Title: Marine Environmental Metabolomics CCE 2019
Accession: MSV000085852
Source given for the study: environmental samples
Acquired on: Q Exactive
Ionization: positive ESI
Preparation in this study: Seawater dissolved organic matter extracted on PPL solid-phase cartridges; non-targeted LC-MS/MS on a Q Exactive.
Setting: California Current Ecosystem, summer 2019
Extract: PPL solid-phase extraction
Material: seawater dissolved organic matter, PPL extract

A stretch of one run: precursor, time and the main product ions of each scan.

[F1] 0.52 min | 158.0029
peak 125.0026 100
peak 106.9923 91
peak 97.0080 58
peak 78.9976 21

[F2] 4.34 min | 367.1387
peak 349.1325 98
peak 331.1181 70
peak 322.1390 78
peak 321.1354 50
peak 303.1237 87
peak 285.1484 37
peak 285.1121 53
peak 275.1274 49
peak 261.1124 38
peak 257.1167 53
peak 243.1012 46
peak 236.0686 100
peak 229.1222 44
peak 215.1065 47
peak 173.0960 36
peak 157.1014 35
peak 104.0710 73
peak 87.0447 35

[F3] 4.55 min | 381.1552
peak 381.1515 100
peak 364.1846 16
peak 364.1371 17
peak 363.1455 39
peak 345.1344 29
peak 335.1491 22
peak 317.1393 34
peak 317.1032 16
peak 303.1244 16
peak 299.1282 26
peak 275.1287 15
peak 271.1333 25
peak 257.1164 21
peak 243.1380 15
peak 229.1221 20
peak 229.0644 31
peak 201.0912 16
peak 187.1116 15

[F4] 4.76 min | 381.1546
peak 381.1584 71
peak 364.1387 40
peak 363.1444 100
peak 345.1341 74
peak 335.1512 50
peak 317.1391 97
peak 303.1237 42
peak 299.1281 73
peak 289.1440 39
peak 271.1333 58
peak 257.1169 57
peak 243.1374 37
peak 229.1227 54
peak 215.1071 40
peak 201.0909 43
peak 173.0966 40
peak 157.1011 37
peak 135.0807 38

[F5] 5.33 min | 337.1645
peak 337.1678 96
peak 319.1561 100
peak 319.1192 49
peak 301.1449 79
peak 291.1608 46
peak 291.1244 52
peak 273.1501 72
peak 273.1144 46
peak 255.1379 60
peak 245.1167 49
peak 231.1014 49
peak 217.0859 58
peak 213.1273 42
peak 189.0909 41
peak 187.1118 60
peak 159.1169 42
peak 157.1012 48
peak 145.1012 46

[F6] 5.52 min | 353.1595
peak 353.1594 81
peak 336.1492 50
peak 335.1497 100
peak 317.1389 88
peak 307.1545 51
peak 289.1437 100
peak 275.1283 73
peak 271.1332 69
peak 261.1477 49
peak 257.1168 47
peak 243.1378 65
peak 229.1223 75
peak 215.1068 47
peak 201.1274 53
peak 187.1117 53
peak 173.0962 47
peak 145.1012 49
peak 135.0805 47

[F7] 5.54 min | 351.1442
peak 351.1437 100
peak 333.1706 54
peak 333.1337 82
peak 315.1595 48
peak 315.1228 41
peak 305.1389 65
peak 287.1644 45
peak 287.1283 84
peak 273.1130 36
peak 269.1537 36
peak 259.1326 44
peak 245.1168 47
peak 241.1226 46
peak 227.1076 41
peak 217.1219 36
peak 199.1117 49
peak 171.1170 45
peak 84.0813 44

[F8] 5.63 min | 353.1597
peak 353.1554 60
peak 336.1506 49
peak 335.1494 100
peak 317.1387 97
peak 307.1549 49
peak 289.1440 88
peak 275.1282 49
peak 271.1334 67
peak 257.1176 45
peak 247.1330 47
peak 243.1383 60
peak 229.1220 69
peak 215.1070 44
peak 201.1272 39
peak 187.1118 39
peak 173.0960 45
peak 145.1013 43
peak 84.0814 43

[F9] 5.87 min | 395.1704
peak 395.1677 78
peak 378.1591 56
peak 377.1588 100
peak 360.1508 46
peak 359.1491 80
peak 331.1547 89
peak 317.1385 49
peak 313.1438 69
peak 289.1437 39
peak 285.1492 45
peak 271.1335 51
peak 257.1174 40
peak 243.1385 46
peak 229.1222 49
peak 171.1168 45
peak 109.0653 45
peak 107.0858 44
peak 93.0705 61

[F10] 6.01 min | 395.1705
peak 395.1684 97
peak 378.1935 54
peak 378.1592 50
peak 377.1575 100
peak 361.1645 50
peak 360.1481 49
peak 359.1485 78
peak 349.1648 54
peak 331.1542 98
peak 317.1389 57
peak 313.1435 67
peak 299.1282 56
peak 285.1485 63
peak 271.1331 61
peak 243.1380 50
peak 229.1220 47
peak 109.0651 47
peak 107.0860 52

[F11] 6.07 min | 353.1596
peak 353.1554 61
peak 336.1512 55
peak 335.1482 100
peak 317.1385 70
peak 307.1540 55
peak 289.1435 80
peak 275.1281 59
peak 271.1330 62
peak 257.1173 45
peak 247.1332 41
peak 243.1379 47
peak 229.1223 66
peak 215.1072 39
peak 187.1118 43
peak 173.0961 46
peak 159.1168 40
peak 145.1014 40
peak 119.0858 39

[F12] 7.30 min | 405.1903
peak 405.1911 100
peak 387.1772 33
peak 369.2095 16
peak 369.1662 23
peak 359.1867 18
peak 341.1761 23
peak 323.1656 17
peak 281.1547 18
peak 173.0965 16
peak 171.1172 18
peak 161.0965 16
peak 145.1013 21
peak 135.0807 17
peak 119.0858 25
peak 109.0652 27
peak 107.0859 23
peak 95.0860 18
peak 93.0703 21

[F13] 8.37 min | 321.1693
peak 321.1684 100
peak 303.1947 56
peak 303.1581 63
peak 285.1836 44
peak 275.1632 65
peak 261.1490 47
peak 257.1537 57
peak 243.1382 54
peak 159.1169 38
peak 151.0961 43
peak 145.1014 44
peak 133.1013 38
peak 119.0856 37
peak 107.0859 45
peak 105.0703 41
peak 97.1017 51
peak 95.0861 44
peak 89.0604 59

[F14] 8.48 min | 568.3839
peak 568.3902 100
peak 550.3700 25
peak 187.1118 14
peak 149.0963 19
peak 145.1013 21
peak 135.0805 17
peak 133.1014 16
peak 123.0807 15
peak 121.1017 14
peak 119.0858 17
peak 111.0446 16
peak 109.1017 19
peak 109.0651 21
peak 107.0859 21
peak 95.0861 26
peak 95.0498 18
peak 93.0704 24
peak 81.0705 24

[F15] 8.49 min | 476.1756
peak 476.1760 100
peak 441.2374 6
peak 316.1462 11
peak 280.1700 7
peak 262.0993 4
peak 161.0963 4
peak 159.1171 4
peak 145.1012 5
peak 133.1016 5
peak 131.0858 5
peak 121.1014 5
peak 109.0654 5
peak 107.0858 7
peak 105.0703 4
peak 95.0862 6
peak 95.0497 5
peak 93.0704 6
peak 81.0705 5
